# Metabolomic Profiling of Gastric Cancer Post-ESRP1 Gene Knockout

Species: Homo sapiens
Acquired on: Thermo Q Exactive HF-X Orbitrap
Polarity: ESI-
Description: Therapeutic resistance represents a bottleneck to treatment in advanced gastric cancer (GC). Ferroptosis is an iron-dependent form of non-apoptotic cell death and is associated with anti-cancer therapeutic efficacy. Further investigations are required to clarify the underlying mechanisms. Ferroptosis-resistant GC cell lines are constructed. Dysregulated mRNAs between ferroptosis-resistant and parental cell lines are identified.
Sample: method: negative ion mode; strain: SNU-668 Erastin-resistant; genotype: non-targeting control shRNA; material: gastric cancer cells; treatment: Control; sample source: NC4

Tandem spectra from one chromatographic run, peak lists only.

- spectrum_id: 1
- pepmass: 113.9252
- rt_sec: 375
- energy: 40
m/z	I
97.9297	14
99.9246	100
113.9250	37

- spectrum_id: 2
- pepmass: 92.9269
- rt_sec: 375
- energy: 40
m/z	I
71.9351	1
92.9269	100

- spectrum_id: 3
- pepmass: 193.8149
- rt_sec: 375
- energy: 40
m/z	I
158.8458	10
160.8413	100
193.8153	4

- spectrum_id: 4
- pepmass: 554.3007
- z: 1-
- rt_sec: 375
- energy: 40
m/z	I
56.0325	2
61.9873	19
78.9578	10
152.9955	4
168.0425	2
224.0704	4
242.0807	3
279.2328	100
280.2362	14
281.2416	3
329.2526	3
504.3087	62
505.3153	12

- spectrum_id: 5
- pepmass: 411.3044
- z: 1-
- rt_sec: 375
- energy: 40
m/z	I
79.9566	4
80.0808	2
183.0135	3
303.0708	13
303.1526	4
311.1669	5
326.1881	4
327.1696	4
347.2906	4
411.3097	100

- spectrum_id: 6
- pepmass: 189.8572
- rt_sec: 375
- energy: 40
m/z	I
61.9872	20
102.9472	3
143.8642	100
145.8617	16
161.8758	14
189.8567	14

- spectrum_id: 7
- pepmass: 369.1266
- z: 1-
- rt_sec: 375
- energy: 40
m/z	I
119.9450	2
183.0115	23
184.0190	5
199.0064	3
303.1020	3
311.1680	100
311.2903	3
312.1700	15

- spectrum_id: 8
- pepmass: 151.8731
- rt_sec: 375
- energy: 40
m/z	I
78.9174	4
92.9269	36
94.9238	78
110.9240	4
118.8987	12
151.8730	100

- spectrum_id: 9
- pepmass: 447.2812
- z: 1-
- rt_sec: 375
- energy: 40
m/z	I
94.9241	100
303.0889	98
411.3062	98

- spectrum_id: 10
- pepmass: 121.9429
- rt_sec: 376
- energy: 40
m/z	I
61.9873	100
63.9916	3
121.9437	5

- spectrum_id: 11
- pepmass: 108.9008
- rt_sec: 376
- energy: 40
m/z	I
50.2030	28
108.9010	100

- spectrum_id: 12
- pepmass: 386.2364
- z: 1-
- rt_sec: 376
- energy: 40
m/z	I
58.9897	2
79.9562	27
80.9641	9
92.9272	3
94.9238	2
106.9791	7
124.0062	5
178.0170	2
183.0121	3
233.1551	2
303.0477	3
303.1199	4
311.1649	3
326.1906	9
327.1808	2
386.2372	100

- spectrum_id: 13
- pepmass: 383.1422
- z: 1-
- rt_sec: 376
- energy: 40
m/z	I
92.9271	2
162.8386	3
183.0112	27
184.0159	3
197.0257	2
212.2572	3
235.9028	2
303.0971	5
325.1839	100
326.1870	14
327.1798	2
383.1399	11

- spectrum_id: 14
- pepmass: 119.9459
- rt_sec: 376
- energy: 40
m/z	I
61.9872	100
119.9456	3

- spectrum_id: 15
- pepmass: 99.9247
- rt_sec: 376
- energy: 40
m/z	I
99.9247	100

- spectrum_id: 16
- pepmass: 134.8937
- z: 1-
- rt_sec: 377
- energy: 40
m/z	I
99.9247	4
134.8937	100

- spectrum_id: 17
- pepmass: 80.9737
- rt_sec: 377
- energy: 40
m/z	I
80.9157	100

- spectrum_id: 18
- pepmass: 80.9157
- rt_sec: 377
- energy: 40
m/z	I
80.9157	100

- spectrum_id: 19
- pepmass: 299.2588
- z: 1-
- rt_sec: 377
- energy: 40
m/z	I
92.9268	10
94.9231	5
112.1127	3
179.0170	3
253.2528	4
299.2594	100

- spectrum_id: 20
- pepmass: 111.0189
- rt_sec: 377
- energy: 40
m/z	I
68.9945	51
111.0193	100

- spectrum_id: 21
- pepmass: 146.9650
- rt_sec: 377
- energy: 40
m/z	I
61.9872	100

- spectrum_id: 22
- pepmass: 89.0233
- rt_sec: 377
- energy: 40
m/z	I
71.0126	3
87.0075	3
89.0233	100

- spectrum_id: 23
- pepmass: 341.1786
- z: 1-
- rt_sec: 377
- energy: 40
m/z	I
79.9562	3
92.9267	1
119.0487	1
185.0067	1
185.9987	2
199.0064	33
200.0110	6
213.0212	1
255.0714	1
261.2208	3
341.1789	100

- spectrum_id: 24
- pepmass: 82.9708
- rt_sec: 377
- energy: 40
m/z	I
68.2802	100
79.9066	96

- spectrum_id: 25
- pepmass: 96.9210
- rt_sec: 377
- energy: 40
m/z	I
66.9142	6
78.9578	44
96.9208	100

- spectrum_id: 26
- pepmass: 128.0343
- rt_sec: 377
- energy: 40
m/z	I
61.9872	73
93.0058	12
128.0342	100

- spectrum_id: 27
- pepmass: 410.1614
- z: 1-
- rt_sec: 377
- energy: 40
m/z	I
61.9870	10
79.9564	6
92.9267	3
119.9456	4
183.0111	28
184.0187	5
312.9065	2
325.1837	100
325.2721	4
326.1886	19
327.1807	3
410.1578	12

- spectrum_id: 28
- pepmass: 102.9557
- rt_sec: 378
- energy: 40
m/z	I
63.0786	78
64.0027	100

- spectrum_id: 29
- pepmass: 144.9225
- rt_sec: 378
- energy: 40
m/z	I
61.9873	100
100.9324	3
115.9194	3

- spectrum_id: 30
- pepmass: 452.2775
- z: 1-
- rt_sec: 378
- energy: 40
m/z	I
78.9580	10
140.0106	4
196.0377	7
227.2007	4
255.2327	100
255.2885	2
256.2365	15
452.2774	42

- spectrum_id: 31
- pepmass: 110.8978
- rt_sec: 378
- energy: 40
m/z	I
51.6855	26
52.8820	36
68.9948	100
76.8318	28
110.8977	56

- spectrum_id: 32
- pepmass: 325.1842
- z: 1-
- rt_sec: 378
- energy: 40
m/z	I
170.0036	1
183.0114	41
184.0169	7
197.0269	2
239.0744	1
325.1841	100

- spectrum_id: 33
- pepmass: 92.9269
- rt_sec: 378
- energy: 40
m/z	I
92.9269	100

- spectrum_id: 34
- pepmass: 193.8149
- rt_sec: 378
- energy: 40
m/z	I
158.8458	10
160.8413	100
193.8149	4

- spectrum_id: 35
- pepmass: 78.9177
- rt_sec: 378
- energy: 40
m/z	I
78.9177	100
78.9576	2

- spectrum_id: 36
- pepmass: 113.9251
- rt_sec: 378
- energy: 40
m/z	I
97.9304	12
99.9247	100
113.9251	36

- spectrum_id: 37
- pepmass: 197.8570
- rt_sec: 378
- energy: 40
m/z	I
160.8413	30
162.8383	100
164.8353	20

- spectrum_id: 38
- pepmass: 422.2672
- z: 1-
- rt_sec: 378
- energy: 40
m/z	I
61.9881	5
78.9580	77
140.0101	22
183.0125	6
196.0376	31
207.8098	4
212.1053	20
225.2225	21
303.0519	8
303.1328	10
339.1993	22
422.2678	100

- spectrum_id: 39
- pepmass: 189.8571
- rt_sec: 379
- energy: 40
m/z	I
61.9873	20
89.9550	2
100.9322	3
143.8645	100
145.8619	15
161.8743	13
189.8571	11

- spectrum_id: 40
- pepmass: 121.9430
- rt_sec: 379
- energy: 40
m/z	I
61.9873	100
63.9919	2
113.9049	2
121.9438	4

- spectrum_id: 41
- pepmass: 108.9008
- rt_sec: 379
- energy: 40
m/z	I
52.9281	31
108.9007	100

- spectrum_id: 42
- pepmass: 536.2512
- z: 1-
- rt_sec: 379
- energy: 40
m/z	I
78.9576	15
140.0098	6
152.9931	2
196.0369	9
214.0471	3
255.2316	3
281.2485	100
281.3130	2
282.2494	13
303.0763	6
478.2934	49
479.2921	10
536.2502	33

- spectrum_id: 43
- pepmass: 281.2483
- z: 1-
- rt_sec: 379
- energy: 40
m/z	I
92.9270	9
150.8838	2
281.2485	100

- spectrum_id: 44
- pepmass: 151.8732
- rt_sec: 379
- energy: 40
m/z	I
78.9580	4
92.9265	19
94.9239	35
118.8993	10
120.8953	4
137.8728	3
151.8731	100

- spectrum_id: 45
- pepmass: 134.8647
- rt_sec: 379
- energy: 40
m/z	I
99.9246	100

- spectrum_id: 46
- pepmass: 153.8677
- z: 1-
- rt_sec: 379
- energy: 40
m/z	I
118.8991	1
153.8678	100

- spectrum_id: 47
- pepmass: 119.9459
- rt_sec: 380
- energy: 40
m/z	I
61.9872	100
119.9460	3

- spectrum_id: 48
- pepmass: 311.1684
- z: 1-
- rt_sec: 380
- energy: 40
m/z	I
119.9462	1
170.0040	1
183.0114	38
184.0180	9
185.0144	1
197.0279	1
311.1684	100

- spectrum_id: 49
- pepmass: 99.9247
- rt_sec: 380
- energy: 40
m/z	I
83.9301	1
99.9247	100

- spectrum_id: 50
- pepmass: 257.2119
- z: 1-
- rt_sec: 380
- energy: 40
m/z	I
99.9244	2
209.1873	4
211.2060	53
211.2514	3
212.2092	7
219.8448	6
221.8407	15
257.2120	100

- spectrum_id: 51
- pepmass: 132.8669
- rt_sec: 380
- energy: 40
m/z	I
97.9301	3
99.9246	43
100.9327	17
101.9330	2
115.9195	100
116.9199	14
117.9183	2
118.9003	2
132.8668	34
